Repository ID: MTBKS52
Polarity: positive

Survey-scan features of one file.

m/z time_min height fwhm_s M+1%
143.962 0.07 2.4e1 4 -
139.964 0.10 1.2e1 6 -
128.951 0.13 4.3e1 13 -
186.956 0.13 2.3e1 3 -
117.934 0.17 2.7e1 9 -
163.093 0.18 9.5e0 3 -
112.955 0.19 1.2e1 7 -
258.886 0.20 1.4e1 5 -
163.942 0.21 1.0e1 5 -
135.940 0.22 1.1e1 7 -
145.928 0.23 2.6e1 13 -
186.957 0.25 2.9e1 9 -
107.952 0.25 1.2e1 5 -
112.964 0.26 1.1e1 3 -
139.960 0.27 1.0e1 5 -
114.073 0.30 9.8e0 3 -
117.936 0.31 2.7e1 9 -
135.945 0.32 1.7e1 8 -
142.964 0.32 1.3e1 7 -
128.949 0.36 3.7e1 6 -
182.964 0.37 1.4e1 4 -
117.933 0.42 2.8e1 11 -
143.960 0.42 2.3e1 9 -
118.946 0.42 1.1e1 3 -
145.933 0.45 3.5e1 8 14
135.943 0.45 1.3e1 5 -
142.966 0.45 1.1e1 6 -
112.965 0.46 1.1e1 5 -
186.956 0.48 2.8e1 5 -
149.950 0.49 1.1e1 6 -
143.956 0.52 2.5e1 11 -
145.928 0.55 3.2e1 4 -
135.947 0.55 1.9e1 7 -
128.952 0.56 4.3e1 10 -
159.968 0.57 1.0e1 7 -
139.968 0.60 1.4e1 6 -
113.964 0.64 5.0e1 29 -
186.957 0.65 2.6e1 7 -
128.950 0.66 2.8e1 3 -
146.164 0.69 4.5e1 4 -
100.023 0.70 4.6e1 4 -
524.894 0.70 4.4e1 4 -
116.987 0.70 3.5e1 3 -
525.900 0.70 3.4e1 3 -
115.986 0.70 3.2e1 4 -
443.871 0.70 2.8e1 3 -
410.917 0.71 6.9e1 4 -
255.944 0.71 6.9e1 3 -
215.914 0.71 5.7e1 3 -
269.951 0.71 5.7e1 4 -
129.031 0.71 5.5e1 4 -
270.947 0.71 4.9e1 3 -
244.872 0.71 4.6e1 3 -
555.850 0.71 3.7e1 3 -
612.885 0.71 3.5e1 3 -
702.779 0.71 3.3e1 3 -
132.999 0.71 3.2e1 3 -
110.264 0.71 2.6e1 2 -
483.848 0.71 2.3e1 2 -
151.949 0.71 2.2e1 4 -
156.013 0.71 2.2e1 5 -
245.865 0.71 1.6e1 3 -
262.878 0.71 1.3e1 3 -
441.882 0.72 4.4e1 4 -
105.006 0.72 3.3e1 4 -
451.897 0.72 1.8e1 3 -
1041.504 0.78 5.5e1 2 -
1366.338 0.78 5.3e1 3 -
714.655 0.78 4.6e1 3 -
1201.452 0.78 4.3e1 3 -
594.746 0.78 3.9e1 3 -
764.672 0.78 2.9e1 4 -
1220.382 0.79 6.7e1 2 -
1131.462 0.79 5.9e1 3 -
955.553 0.79 5.5e1 3 -
1382.330 0.79 4.6e1 2 -
448.748 0.79 6.9e1 4 -
1126.441 0.79 5.9e1 2 -
1089.449 0.79 4.4e1 3 -
1104.485 0.79 3.6e1 3 -
1022.498 0.80 4.8e1 3 -
305.132 0.84 6.9e1 3 -
120.066 0.85 5.5e1 2 -
176.887 0.85 3.5e1 3 -
560.180 0.86 1.7e1 4 -
252.975 0.87 3.9e1 3 -
118.085 0.87 3.9e1 3 -
247.059 0.87 3.5e1 2 -
247.044 0.92 5.9e1 5 -
441.100 0.94 6.7e1 3 -
161.090 0.94 6.1e1 4 -
525.158 0.94 5.8e1 3 -
112.051 0.94 4.3e1 3 -
109.027 0.94 4.0e1 3 -
115.039 0.94 3.8e1 3 -
514.124 0.95 6.3e1 4 -
414.047 0.95 5.4e1 3 -
448.166 0.95 4.9e1 4 -
337.081 0.95 4.7e1 4 -
1550.336 0.95 2.4e1 4 -
106.048 0.95 1.5e1 6 -
275.993 0.96 6.7e1 9 -
805.175 0.96 2.8e1 4 -
1201.231 0.96 4.3e1 3 -
363.010 0.96 3.2e1 4 -
306.003 0.96 2.2e1 5 -
499.109 0.97 3.4e1 3 -
457.011 0.97 1.6e1 3 -
652.933 0.98 1.9e1 4 -
285.928 0.98 1.3e1 3 -
643.160 0.99 4.4e1 4 -
128.954 0.99 1.2e1 2 -
531.946 0.99 1.0e1 6 -
433.016 1.00 2.3e1 6 -
501.024 1.00 2.1e1 4 -
325.116 1.00 1.4e1 4 -
382.796 1.00 1.3e1 5 -
519.004 1.01 3.6e1 4 -
230.987 1.01 2.8e1 3 -
603.048 1.01 1.9e1 2 -
396.037 1.02 4.9e1 5 -
143.037 1.04 1.1e1 6 -
105.109 1.05 1.4e1 8 -
368.006 1.05 1.3e1 4 -
189.035 1.07 1.8e1 3 -
494.008 1.07 1.2e1 5 -
277.029 1.08 5.7e1 5 -
147.075 1.09 2.4e1 7 -
265.016 1.10 2.3e1 7 -
291.009 1.11 1.2e1 6 -
205.951 1.12 3.4e1 12 -
321.964 1.12 2.3e1 4 -
277.970 1.13 5.8e1 2 -
543.129 1.13 2.3e1 5 -
157.009 1.14 2.3e1 2 -
163.097 1.15 1.2e1 10 -
158.960 1.17 2.4e1 6 -
365.108 1.17 1.7e1 5 -
139.031 1.18 1.5e1 5 -
362.996 1.18 2.4e1 7 -
114.973 1.18 1.3e1 7 -
127.036 1.18 1.2e1 12 -
276.117 1.19 3.4e1 6 -
396.040 1.19 1.8e1 4 -
143.960 1.23 1.5e1 6 -
157.020 1.23 1.3e1 4 -
134.048 1.26 9.6e0 3 -
128.954 1.29 2.8e1 6 -
202.950 1.29 1.0e1 3 -
217.949 1.30 1.7e1 3 -
114.074 1.30 1.1e1 12 -
217.130 1.31 6.7e1 3 -
115.046 1.31 5.4e1 3 -
101.022 1.31 2.2e1 6 -
365.094 1.31 1.6e1 5 -
203.055 1.31 1.1e1 5 -
146.091 1.32 6.8e1 2 -
113.025 1.32 2.2e1 8 -
386.028 1.32 1.9e1 3 -
157.018 1.32 1.8e1 5 -
136.061 1.33 3.8e1 3 -
143.036 1.33 2.3e1 8 -
124.037 1.33 1.8e1 4 -
114.969 1.34 1.1e1 3 -
130.969 1.34 2.6e1 8 -
227.016 1.34 1.2e1 6 -
113.020 1.35 1.7e1 5 -
104.108 1.36 3.1e1 10 -
113.964 1.36 2.8e1 20 -
147.076 1.37 1.3e1 7 -
158.962 1.39 3.3e1 12 -
191.017 1.39 2.2e1 4 -
148.055 1.40 1.6e1 3 -
130.053 1.40 1.4e1 6 -
134.043 1.41 1.2e1 5 -
128.951 1.42 2.8e1 16 -
314.966 1.42 1.1e1 6 -
104.054 1.43 3.3e1 5 -
130.963 1.44 2.4e1 7 -
114.968 1.45 1.3e1 4 -
141.958 1.46 4.1e1 22 -
170.015 1.47 1.5e1 5 -
461.977 1.48 2.2e1 6 -
463.985 1.48 1.8e1 4 -
123.006 1.48 1.6e1 6 -
163.093 1.48 1.0e1 4 -
228.056 1.49 2.4e1 4 -
222.063 1.50 4.9e1 8 -
189.129 1.50 1.2e1 4 -
133.061 1.50 1.1e1 3 -
115.037 1.50 1.1e1 4 -
143.033 1.51 4.6e1 6 -
227.015 1.51 4.5e1 4 -
405.988 1.51 4.0e1 3 -
125.022 1.51 3.9e1 7 -
450.968 1.51 3.4e1 6 -
163.102 1.51 1.1e1 6 -
189.038 1.51 1.4e1 6 -
215.016 1.53 3.5e1 5 -
230.985 1.53 3.0e1 4 -
